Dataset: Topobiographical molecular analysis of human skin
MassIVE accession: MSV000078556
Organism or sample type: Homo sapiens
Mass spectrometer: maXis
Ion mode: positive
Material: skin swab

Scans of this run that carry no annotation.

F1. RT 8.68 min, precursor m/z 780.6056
115.1103 431
116.0810 414
117.0908 654
157.1263 482
159.1364 414
173.1535 964
175.1320 637
233.1796 414
255.1696 414
270.7201 362
289.2371 396
305.1497 396
365.1298 999
456.6902 396
507.4446 379
775.5482 396
778.4415 551
778.5670 500

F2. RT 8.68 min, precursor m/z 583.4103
115.1109 107
173.1535 48
214.1555 109
231.1949 52
241.1236 52
243.1767 94
272.1976 68
272.6978 60
301.2158 89
571.4070 148
571.9124 173
572.4148 167
572.9125 53
579.9233 787
580.4266 999
580.9286 769
581.4291 322
583.4028 629

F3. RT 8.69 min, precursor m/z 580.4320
115.1120 111
117.0913 55
173.1526 230
175.1342 61
231.1960 60
233.1746 85
243.1738 59
269.7187 64
298.7397 69
568.9335 330
569.4359 353
569.9345 145
571.4107 193
571.9109 99
577.4462 648
577.9503 767
578.4491 398
580.4262 999

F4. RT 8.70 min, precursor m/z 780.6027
115.1120 141
116.1110 100
125.0941 89
173.1551 170
174.1547 78
175.1373 81
227.1972 81
231.1989 81
312.2057 85
365.1328 163
436.3247 96
561.4006 96
625.7220 78
772.0842 93
773.4959 89
773.5832 100
777.1996 100
780.5925 999

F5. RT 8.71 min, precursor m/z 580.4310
115.1121 126
117.0898 78
173.1534 284
185.1327 83
231.1954 73
233.1719 69
269.7169 92
568.9327 257
569.4350 298
569.9363 135
570.4394 98
571.4131 140
571.9124 87
572.4171 78
577.4476 759
577.9485 665
578.4504 438
580.4260 999

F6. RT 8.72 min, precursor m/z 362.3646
105.0349 250
135.1043 237
151.0995 275
163.0753 999
164.0807 287
181.9512 262
192.9416 437
277.9235 287
295.8619 262
345.3311 350
346.3561 325
347.3003 262
359.8536 350

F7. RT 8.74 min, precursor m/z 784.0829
115.1114 148
141.0991 70
173.1524 200
231.1930 162
243.1798 81
298.7407 70
365.1349 217
366.1447 156
400.8503 75
701.4019 70
772.0865 93
775.0692 75
780.5951 562
781.0944 999
781.6005 478
782.1000 371
782.4462 75
784.0719 400

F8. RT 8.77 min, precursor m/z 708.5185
239.2450 78
251.0441 205
307.1044 101
327.0781 342
365.1367 94
383.1397 706
384.1446 133
385.1486 78
439.2037 462
440.2081 247
495.2644 342
497.2805 85
607.3878 117
663.4477 901
664.4579 703
665.4592 238
706.5696 88
708.5099 999

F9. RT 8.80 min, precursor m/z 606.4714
173.1512 101
232.2100 101
233.1696 112
236.9411 87
269.7104 87
291.2291 84
299.7421 84
330.7402 80
349.2569 80
409.2265 91
597.9500 168
598.4552 161
598.9584 276
599.4413 87
600.4274 182
600.9342 101
604.4953 129
606.4645 999

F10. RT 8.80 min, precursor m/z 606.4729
115.1152 48
117.0878 72
149.0389 46
173.1530 127
175.1320 50
219.1759 54
233.1765 80
241.2008 70
298.7446 50
409.2206 48
597.9536 175
598.4565 151
598.9594 141
599.4996 48
600.4395 68
600.9403 78
604.4703 62
606.4690 999

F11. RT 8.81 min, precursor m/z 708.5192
251.0469 198
307.1097 99
327.0801 513
365.1280 118
383.1396 809
383.2311 103
384.1417 118
439.2018 631
439.2488 133
440.2044 209
495.2647 475
496.2738 194
607.4012 114
663.4520 942
664.4557 486
665.4628 140
706.4847 95
708.5101 999

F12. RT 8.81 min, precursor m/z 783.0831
115.1115 111
117.0903 111
118.0924 58
173.1538 101
175.1326 58
233.1740 85
330.2341 89
365.1395 153
366.1415 74
369.2483 58
455.3656 68
601.4240 74
670.5299 54
773.5950 52
775.5789 72
780.5942 795
781.0931 999
781.4377 80

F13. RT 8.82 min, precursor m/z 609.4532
115.1103 130
117.0914 70
173.1525 185
233.1742 61
269.7204 81
270.2202 50
301.2172 95
423.3574 167
424.3552 74
597.9525 257
598.4554 248
598.9628 121
599.4568 64
600.4297 120
600.9283 93
606.4663 999
606.9681 901
607.4697 444

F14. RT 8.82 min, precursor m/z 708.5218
251.0435 98
307.1070 182
327.0761 416
328.0833 148
365.1983 110
369.8828 106
383.1407 723
384.1431 121
439.2023 821
440.2100 178
495.2628 360
496.2688 166
607.3948 223
608.3842 98
663.4521 999
664.4543 416
665.4568 125
708.5119 961

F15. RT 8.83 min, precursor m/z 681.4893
251.0453 64
283.2621 108
284.2611 118
307.1072 72
327.0775 509
328.0796 143
383.1400 565
384.1431 217
439.2017 585
440.2065 136
441.2062 93
495.2618 157
496.2677 77
663.4520 999
664.4525 499
665.4531 157
667.4702 62
681.4951 101

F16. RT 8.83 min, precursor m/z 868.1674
107.9661 116
111.1101 127
115.0764 116
115.1105 323
117.0907 231
173.1541 219
227.1974 329
231.1983 173
243.1757 144
283.2659 139
287.1583 121
446.3065 116
618.4471 121
700.4645 127
727.5414 116
859.1470 150
866.6072 121
868.1600 999

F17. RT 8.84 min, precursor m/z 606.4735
115.1118 39
117.0908 34
173.1522 106
175.1317 24
214.1538 28
231.1951 28
232.2037 23
233.1747 24
269.7195 24
298.7401 43
327.7582 32
597.9523 241
598.4586 146
598.9579 59
600.4277 47
600.9349 29
601.4381 25
606.4677 999

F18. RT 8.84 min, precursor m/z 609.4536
115.1106 155
117.0897 112
173.1523 368
231.1945 98
233.1734 88
269.7160 92
298.7385 79
301.2151 107
423.3636 157
597.9542 305
598.4548 357
598.9614 159
600.4337 116
600.9320 85
606.4672 991
606.9684 999
607.4688 629
609.4465 943

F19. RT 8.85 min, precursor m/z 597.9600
115.1093 281
117.0886 210
141.1147 165
173.1524 553
231.1935 284
233.1713 129
243.1806 145
251.1838 107
269.7190 129
270.2168 123
298.7355 155
299.7397 188
307.7567 113
308.2452 113
327.7631 175
336.7660 139
418.2999 103
597.9533 999

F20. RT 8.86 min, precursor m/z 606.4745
101.0955 18
115.1107 62
117.0903 46
173.1528 105
174.1551 27
231.1945 51
233.1719 35
269.7176 42
298.7397 34
327.7586 19
356.7803 17
597.9531 218
598.4546 204
598.9570 64
599.4496 29
600.4309 62
600.9326 34
606.4672 999

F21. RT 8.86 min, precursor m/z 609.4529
115.1120 142
117.0906 85
173.1526 195
231.1938 79
233.1733 67
269.7191 83
272.1943 65
347.2761 64
597.9524 215
598.4551 256
598.9561 112
599.4561 63
600.4290 73
600.9328 77
606.4668 801
606.9693 621
607.4697 358
609.4472 999

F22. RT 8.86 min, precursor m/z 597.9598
115.1116 282
117.0920 127
141.1096 161
173.1523 434
174.1545 189
175.1318 143
193.1419 124
231.1935 248
233.1762 344
243.1770 127
269.7180 192
270.2221 140
272.1988 267
289.2362 143
298.7363 127
299.7335 118
347.2762 214
597.9536 999

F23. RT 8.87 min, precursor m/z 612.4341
115.1104 52
117.0893 82
173.1532 116
185.1378 49
243.1738 59
301.2163 55
301.7170 42
429.2727 60
430.2884 42
600.4354 100
600.9339 102
601.4451 83
601.9279 47
608.9467 974
609.4468 999
609.9486 594
610.4502 226
612.4253 533

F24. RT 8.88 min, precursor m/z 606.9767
115.1117 143
117.0907 87
173.1528 186
174.1544 45
175.1309 31
231.1938 111
233.1745 62
243.1765 34
269.7172 65
298.7395 59
597.9555 312
598.4555 185
598.9591 104
599.4548 29
600.4293 85
600.9297 54
601.4315 42
606.9692 999

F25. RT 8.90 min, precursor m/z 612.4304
115.1119 70
173.1523 68
174.1573 27
214.1561 36
243.1761 75
272.1990 28
272.6989 30
301.2166 28
301.7128 30
600.4301 105
600.9374 104
601.4377 48
608.8660 30
608.9463 954
609.4495 999
609.9478 504
610.4495 241
612.4277 275

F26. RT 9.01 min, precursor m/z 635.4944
101.0985 28
115.0743 29
117.0905 46
173.1516 171
233.1720 39
234.9987 25
243.1788 25
282.2892 26
289.2318 25
298.7390 30
626.9697 214
627.4747 130
627.9734 53
628.4852 32
629.4576 46
629.9510 54
633.4390 29
635.4866 999

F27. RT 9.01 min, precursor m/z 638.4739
115.1122 121
117.0904 102
173.1523 121
174.1566 84
231.1954 86
233.1718 74
272.2082 65
347.2704 93
369.3439 67
626.9780 172
627.4765 258
628.9785 74
629.4577 88
629.9602 91
635.4871 604
635.9887 625
636.4902 290
638.4653 999

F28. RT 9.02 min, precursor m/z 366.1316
121.0272 957
141.1133 957
163.0756 957
179.0929 832
181.1903 999
315.2764 791
319.2817 915
323.2729 832

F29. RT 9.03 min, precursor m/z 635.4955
115.1117 53
117.0894 41
159.1385 18
173.1529 89
174.1626 21
215.1272 22
231.1929 21
233.1761 31
243.1795 25
298.7373 22
626.9755 120
627.4778 73
627.9787 53
629.4532 40
629.9527 32
630.0063 19
632.5040 19
635.4889 999

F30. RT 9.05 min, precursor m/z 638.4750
115.1116 85
117.0892 39
173.1520 163
174.1581 36
175.1342 63
231.1956 56
270.2185 54
298.7426 35
626.9741 146
627.4761 128
627.9796 91
629.4529 76
629.9486 41
630.4516 45
635.4891 999
635.9903 959
636.4902 522
638.4681 817

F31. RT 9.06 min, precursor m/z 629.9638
115.1098 278
159.1382 171
173.1530 824
214.1533 260
231.1940 553
233.1732 218
243.1723 153
269.7177 196
272.1944 218
272.6954 164
289.2354 239
301.2147 153
347.2786 232
359.2566 164
626.9746 999
627.4766 878
627.9764 407
629.9547 446

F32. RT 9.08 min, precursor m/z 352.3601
116.0618 92
135.1181 84
151.1019 80
215.1388 84
352.3566 999

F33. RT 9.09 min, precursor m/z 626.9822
115.1118 182
117.0903 188
159.1385 219
173.1522 569
174.1576 162
175.1316 154
231.1951 313
232.2002 117
241.2021 119
243.1750 119
269.7187 376
270.2143 114
272.1907 299
289.2375 222
298.7422 137
301.2103 119
407.3053 128
626.9755 999

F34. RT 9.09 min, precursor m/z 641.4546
115.1124 70
117.0900 28
173.1543 44
174.1532 22
214.1559 31
231.1958 29
243.1749 25
272.1968 47
301.2115 25
447.2921 21
503.3487 22
629.4507 102
629.9567 109
637.9661 999
638.4690 998
638.9682 535
639.4709 207
641.4461 303

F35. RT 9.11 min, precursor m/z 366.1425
141.1110 884
151.0946 999
215.1826 846
243.1061 615
319.2819 884

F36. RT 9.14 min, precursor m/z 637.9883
115.1119 440
117.0906 220
173.1534 999
174.1554 166
175.1319 163
185.1336 343
214.1527 407
231.1943 318
233.1747 335
243.1768 282
269.7170 170
272.1961 245
289.2351 225
298.7396 126
347.2766 126
629.4545 122
635.4894 156
635.9866 161

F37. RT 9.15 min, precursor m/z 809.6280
115.1121 999
117.0919 442
145.1233 393
173.1535 606
175.1268 409
231.1936 639
233.1748 704
283.2633 573
299.8799 377
337.1091 409
347.2742 426
365.1396 442
379.2910 442
449.3318 459
523.3823 393
806.3987 442
807.0995 508
807.5236 508

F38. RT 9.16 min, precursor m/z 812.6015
115.1107 85
117.0893 127
137.1339 85
173.1504 174
216.1695 96
233.1750 166
335.1772 85
365.1405 135
366.1362 89
754.4386 100
802.9445 89
803.0459 112
808.6639 93
809.0970 85
809.5400 127
809.6119 459
810.1171 999
810.6249 428

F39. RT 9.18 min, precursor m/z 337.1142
160.1136 999
250.9035 821
280.0671 714
319.8825 678
335.1845 678
335.2245 464

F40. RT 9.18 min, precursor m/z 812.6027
115.1125 227
117.0900 159
173.1538 348
174.1652 102
175.1314 178
222.1264 102
231.1899 189
233.1725 151
283.2642 148
289.2363 132
291.2123 117
366.1348 117
809.6115 893
809.9739 106
810.1179 999
810.5080 114
810.6167 465
812.5920 795

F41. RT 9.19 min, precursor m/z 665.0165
99.0797 127
107.9682 92
115.1114 109
117.0898 95
173.1486 130
176.1386 77
269.7228 195
275.2271 71
312.2960 68
339.2920 71
655.9970 163
656.5024 92
658.4835 71
658.9764 89
661.4971 80
662.0147 74
663.4817 77
665.0104 999

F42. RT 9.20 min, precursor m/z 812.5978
115.1102 142
173.1121 89
173.1560 142
175.1402 82
204.1490 76
236.9902 76
323.2946 76
366.1359 135
430.2991 76
545.3890 76
621.9482 99
786.5729 79
801.1036 119
809.6132 870
809.6968 129
810.1147 999
810.6180 538
812.5935 429

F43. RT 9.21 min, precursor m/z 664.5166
115.1100 41
117.0916 78
173.1546 64
231.1945 45
233.1729 42
269.8673 27
283.2654 34
322.9087 31
357.2785 29
417.3085 29
597.9581 29
655.9965 110
656.5024 137
657.0044 33
658.4767 59
661.5071 29
662.5269 34
664.5110 999

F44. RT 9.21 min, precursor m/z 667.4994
115.1129 74
117.0901 92
173.1535 166
231.1968 70
233.1769 63
311.3101 68
357.2936 63
498.8723 65
543.3877 61
651.4932 68
655.9915 119
656.5040 90
656.9963 147
658.4751 61
664.5064 999
664.7359 84
665.0099 936
665.5108 539

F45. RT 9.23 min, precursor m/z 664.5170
115.1112 45
117.0910 57
173.1531 104
175.1300 34
231.1948 23
232.1950 30
269.7236 24
283.2599 29
298.7328 22
356.7807 28
655.9958 101
656.4980 108
656.9979 23
657.4877 29
658.4697 57
661.5099 31
662.5284 25
664.5120 999

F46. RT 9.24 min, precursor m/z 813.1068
115.1115 179
117.0910 165
173.1535 141
231.1939 107
233.1755 141
255.2462 90
289.2310 145
291.2132 148
303.2083 96
328.2612 145
371.2419 110
418.3246 100
445.3121 100
809.6150 999
810.1176 820
810.6226 527
811.1169 258
811.6038 238

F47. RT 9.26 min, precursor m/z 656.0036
115.1121 202
173.1524 583
175.1347 176
231.1946 496
233.1748 106
243.1764 298
269.7190 157
270.2154 176
272.1976 167
289.2380 234
291.2144 115
298.7398 285
309.2780 112
327.7660 119
330.2367 119
385.8064 128
443.8278 112
655.9956 999

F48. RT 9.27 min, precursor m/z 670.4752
115.1092 22
117.0907 43
173.1544 66
214.1536 46
231.1903 25
289.2354 21
301.7215 22
429.2853 25
546.3885 22
658.4744 49
658.9745 52
666.5310 33
666.9882 673
667.4890 999
667.6232 22
667.9902 485
668.4894 139
670.4676 239

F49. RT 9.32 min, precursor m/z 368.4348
139.1154 262
203.0484 275
227.1223 162
227.9212 300
324.3302 212
365.1265 250
366.1418 999

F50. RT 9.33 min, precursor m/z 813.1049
115.1100 131
117.0902 68
129.0588 56
173.1540 211
174.1554 80
175.1343 54
231.1981 195
233.1700 60
369.2635 70
371.2418 58
809.6130 478
810.0215 58
810.1152 999
810.4248 66
810.6207 639
810.8200 62
811.1159 304
813.0992 571

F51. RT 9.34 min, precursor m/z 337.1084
99.1153 48
191.1287 55
207.9103 50
268.2693 48
308.8914 55
335.1826 85
337.1040 999

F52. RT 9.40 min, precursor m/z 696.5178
115.1118 82
175.1264 57
232.1972 65
234.1737 57
269.7171 60
272.1912 71
282.2908 57
285.2381 65
291.2191 74
311.3035 60
358.8022 68
402.7674 60
545.4056 71
685.5162 94
686.0228 60
693.5325 999
694.0320 491
694.5377 213

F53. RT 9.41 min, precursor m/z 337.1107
107.9682 963
254.1007 714
319.2891 678
335.1801 464
335.2283 999

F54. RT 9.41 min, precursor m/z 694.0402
108.0881 54
115.1119 90
117.0901 68
133.0898 56
173.1532 142
231.1950 108
233.1694 76
269.7237 56
284.2618 48
285.8529 48
366.7886 50
511.3851 50
526.7190 50
685.0150 222
685.5153 58
687.9969 52
692.5089 90
694.0308 999

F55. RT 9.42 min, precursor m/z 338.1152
108.0571 954
239.2422 999

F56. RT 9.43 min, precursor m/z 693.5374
115.1114 74
117.0908 30
118.0964 45
173.1535 97
231.1921 48
233.1727 50
270.2184 40
291.2149 46
357.7826 26
366.2771 27
685.0149 70
685.5207 72
686.0182 34
686.5232 50
687.5217 31
690.5240 38
691.5248 63
693.5319 999

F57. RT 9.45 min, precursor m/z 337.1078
114.8954 101
133.0876 79
151.0703 71
319.1898 79
319.2730 71
320.2758 67
337.1046 999

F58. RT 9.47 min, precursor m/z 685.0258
115.1119 581
116.1169 506
156.1387 354
173.1530 999
174.1547 455
231.1938 721
233.1677 468
241.2026 581
289.2378 645
291.2211 468
298.7433 480
347.2724 354
356.7807 581
357.2824 379
385.7969 354
387.2666 354
411.3193 341
682.5388 392

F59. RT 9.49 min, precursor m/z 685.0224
115.1111 249
117.0909 151
173.1529 351
174.1567 88
231.1923 188
232.1951 95
233.1755 112
243.1767 158
269.7169 100
289.2350 127
298.7362 93
299.2387 110
327.7589 88
328.2619 161
356.7815 124
365.7803 83
683.5057 88
685.0183 999

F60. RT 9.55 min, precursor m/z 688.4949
115.1119 603
173.1534 999
175.1325 354
198.1966 260
231.1933 500
261.2112 250
273.1567 312
289.2359 437
299.2300 250
301.2192 333
311.2830 260
328.2601 427
425.3443 250
472.8712 375
685.0142 926
685.5180 708
686.0196 749
686.5051 812
